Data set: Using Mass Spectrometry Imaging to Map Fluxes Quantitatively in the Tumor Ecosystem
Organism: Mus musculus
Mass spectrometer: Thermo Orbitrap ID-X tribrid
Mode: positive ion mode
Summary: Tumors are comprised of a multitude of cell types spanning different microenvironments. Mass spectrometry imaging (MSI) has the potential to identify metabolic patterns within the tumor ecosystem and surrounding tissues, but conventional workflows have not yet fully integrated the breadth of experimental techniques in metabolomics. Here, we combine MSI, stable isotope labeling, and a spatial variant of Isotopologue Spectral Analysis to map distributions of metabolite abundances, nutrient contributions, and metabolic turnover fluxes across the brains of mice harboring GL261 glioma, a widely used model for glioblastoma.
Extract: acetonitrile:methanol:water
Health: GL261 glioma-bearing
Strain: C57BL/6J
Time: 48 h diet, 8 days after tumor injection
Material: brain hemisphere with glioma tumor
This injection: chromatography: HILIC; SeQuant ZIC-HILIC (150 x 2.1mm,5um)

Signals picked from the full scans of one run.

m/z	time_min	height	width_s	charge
105.045	13.62	3.5e3	12	-
130.966	13.62	3.4e3	24	-
290.833	13.62	3.4e3	12	-
74.060	13.62	3.4e3	24	-
144.065	13.62	3.2e3	18	-
243.981	13.62	3.0e3	14	-
97.991	13.62	2.5e3	22	-
314.788	13.65	4.3e4	12	-
94.929	13.65	4.3e4	10	-
232.842	13.65	1.6e4	12	-
316.786	13.65	1.6e4	12	-
372.752	13.65	7.6e3	12	-
414.744	13.65	7.1e3	10	-
398.770	13.65	6.3e3	12	-
352.775	13.65	5.6e3	18	-
498.726	13.65	5.3e3	12	-
428.751	13.65	4.2e3	12	-
234.840	13.65	3.9e3	14	-
84.044	13.65	3.8e3	20	-
416.742	13.65	3.6e3	8	-
614.657	13.65	3.0e3	8	-
536.682	13.65	3.0e3	8	-
328.795	13.69	3.7e4	14	-
370.754	13.69	1.9e4	10	-
366.751	13.69	1.7e4	12	-
292.837	13.69	1.2e4	16	-
254.881	13.69	1.1e4	20	-
330.793	13.69	1.1e4	14	-
406.743	13.69	8.7e3	16	-
121.086	13.69	8.7e3	14	-
466.707	13.69	6.1e3	12	-
368.749	13.69	5.8e3	14	-
88.076	13.69	5.6e3	18	-
452.700	13.69	5.5e3	10	-
514.700	13.69	5.2e3	8	-
422.717	13.69	4.9e3	12	-
234.872	13.69	4.1e3	20	-
104.037	13.69	4.0e3	18	-
199.180	13.69	3.8e3	40	-
612.690	13.69	3.1e3	12	-
141.051	13.69	3.0e3	28	-
273.922	13.69	3.0e3	16	-
111.080	13.69	2.4e3	59	-
628.664	13.69	2.3e3	12	-
566.664	13.69	2.3e3	8	-
544.713	13.69	2.3e3	10	-
452.731	13.69	2.3e3	10	-
350.777	13.72	1.8e4	20	-
100.076	13.72	7.0e3	26	-
80.049	13.72	6.7e3	20	-
158.154	13.72	6.7e3	30	-
103.075	13.72	6.3e3	34	-
314.819	13.72	6.2e3	22	-
83.060	13.72	6.2e3	20	-
89.060	13.72	5.9e3	16	-
312.862	13.72	5.4e3	18	-
450.733	13.72	4.9e3	16	-
350.818	13.72	3.1e3	16	-
277.972	13.72	3.1e3	18	-
550.690	13.72	2.8e3	10	-
104.107	13.72	2.7e3	18	-
408.741	13.72	2.7e3	12	-
312.821	13.75	2.7e4	20	-
504.759	13.75	7.6e3	16	-
315.933	13.75	6.6e3	22	-
95.060	13.75	5.5e3	30	-
542.715	13.75	4.9e3	12	-
564.697	13.75	4.6e3	16	-
252.049	13.75	4.2e3	14	-
277.095	13.75	4.2e3	26	-
102.055	13.75	3.4e3	16	-
388.762	13.75	2.9e3	10	-
315.084	13.75	2.8e3	22	-
274.865	13.78	4.0e4	24	-
212.092	13.78	3.4e4	14	-
466.803	13.78	1.1e4	16	-
229.047	13.78	1.0e4	26	-
526.741	13.78	8.5e3	12	-
111.055	13.78	4.2e3	26	-
312.850	13.78	4.0e3	16	-
163.133	13.78	3.8e3	14	-
199.180	13.78	3.5e3	12	-
173.081	13.78	3.3e3	49	-
528.739	13.78	3.2e3	10	-
350.806	13.78	2.8e3	14	-
110.060	13.78	2.8e3	14	-
430.845	13.78	2.4e3	10	-
548.723	13.78	2.4e3	18	-
176.963	13.78	2.3e3	20	-
126.066	13.78	2.3e3	48	-
214.927	13.82	3.5e4	24	-
450.829	13.82	1.8e4	10	-
428.847	13.82	1.7e4	14	-
488.785	13.82	9.6e3	12	-
510.767	13.82	8.1e3	10	-
626.793	13.82	6.6e3	12	-
86.060	13.82	6.4e3	20	-
157.029	13.82	6.0e3	26	-
318.829	13.82	5.8e3	16	-
490.783	13.82	3.4e3	16	-
468.801	13.82	3.4e3	10	-
132.065	13.82	3.4e3	29	-
124.039	13.82	3.2e3	36	-
334.832	13.82	3.1e3	8	-
143.040	13.82	3.0e3	22	-
642.767	13.82	3.0e3	8	-
334.844	13.82	2.6e3	14	-
98.060	13.82	2.3e3	32	-
470.803	13.82	2.3e3	8	-
472.811	13.85	9.9e3	14	-
121.086	13.85	8.7e3	12	-
112.051	13.85	7.4e3	22	-
114.091	13.85	6.9e3	28	-
352.926	13.85	5.3e3	52	-
296.876	13.85	4.9e3	16	-
139.018	13.85	4.6e3	24	-
292.904	13.85	4.4e3	16	-
494.793	13.85	4.2e3	14	-
604.811	13.85	4.0e3	8	-
566.855	13.85	3.4e3	16	-
492.785	13.85	3.3e3	10	-
314.886	13.85	3.1e3	12	-
412.873	13.88	3.0e4	12	-
258.891	13.88	1.9e4	14	-
434.855	13.88	1.4e4	14	-
280.873	13.88	9.4e3	14	-
179.061	13.88	9.2e3	18	-
131.118	13.88	8.6e3	30	-
128.953	13.88	6.6e3	10	-
454.829	13.88	5.7e3	12	-
234.077	13.88	5.6e3	82	-
161.050	13.88	5.1e3	16	-
132.102	13.88	5.0e3	32	-
113.071	13.88	4.8e3	16	-
99.055	13.88	4.6e3	30	-
432.847	13.88	4.1e3	14	-
476.811	13.88	3.8e3	22	-
102.055	13.88	3.8e3	16	-
296.888	13.88	3.8e3	22	-
634.764	13.88	3.7e3	18	-
193.998	13.92	5.3e4	118	-
235.966	13.92	3.5e4	125	-
173.477	13.92	3.3e4	10	-
259.966	13.92	2.8e4	127	-
98.984	13.92	2.7e4	22	-
236.950	13.92	2.0e4	129	-
456.837	13.92	1.3e4	10	-
390.891	13.92	1.3e4	14	-
299.959	13.92	9.5e3	38	-
764.801	13.92	9.1e3	8	-
190.107	13.92	9.0e3	20	-
588.837	13.92	8.9e3	14	-
436.831	13.92	8.6e3	12	-
274.894	13.92	8.5e3	12	-
414.849	13.92	8.4e3	14	-
84.044	13.92	8.4e3	8	-
632.801	13.92	7.1e3	8	-
610.819	13.92	6.9e3	14	-
144.066	13.92	6.6e3	18	-
354.940	13.92	6.4e3	123	-
434.846	13.92	6.4e3	8	-
612.783	13.92	6.3e3	10	-
233.915	13.92	6.1e3	12	-
97.991	13.92	6.0e3	16	-
590.813	13.92	5.6e3	14	-
235.913	13.92	5.5e3	10	-
218.940	13.92	5.3e3	10	-
126.055	13.92	5.2e3	56	-
478.819	13.92	5.2e3	8	-
88.076	13.92	5.1e3	14	-
116.143	13.92	4.7e3	24	-
110.071	13.92	4.3e3	30	-
105.055	13.92	4.1e3	78	-
105.070	13.92	4.0e3	40	-
414.870	13.92	3.8e3	10	-
96.044	13.92	3.8e3	43	-
134.081	13.92	3.7e3	12	-
84.081	13.92	3.6e3	26	-
123.100	13.92	3.6e3	14	-
118.086	13.92	3.6e3	42	-
786.783	13.92	3.6e3	14	-
132.065	13.92	3.1e3	36	-
112.076	13.92	3.1e3	30	-
216.925	13.92	3.0e3	28	-
220.931	13.95	4.8e3	14	-
168.069	13.99	5.3e3	28	-
83.060	13.99	4.9e3	14	-
116.071	13.99	4.6e3	22	-
116.143	13.99	2.9e3	20	-
97.076	13.99	2.6e3	45	-
110.060	14.02	3.5e3	30	-
352.928	14.05	1.6e4	30	-
144.980	14.05	1.1e4	10	-
92.036	14.05	1.0e4	14	-
277.972	14.05	7.5e3	20	-
220.932	14.05	6.7e3	24	-
157.028	14.05	6.5e3	30	-
111.055	14.05	3.9e3	18	-
396.891	14.05	3.1e3	102	-
235.963	14.05	2.7e3	120	-
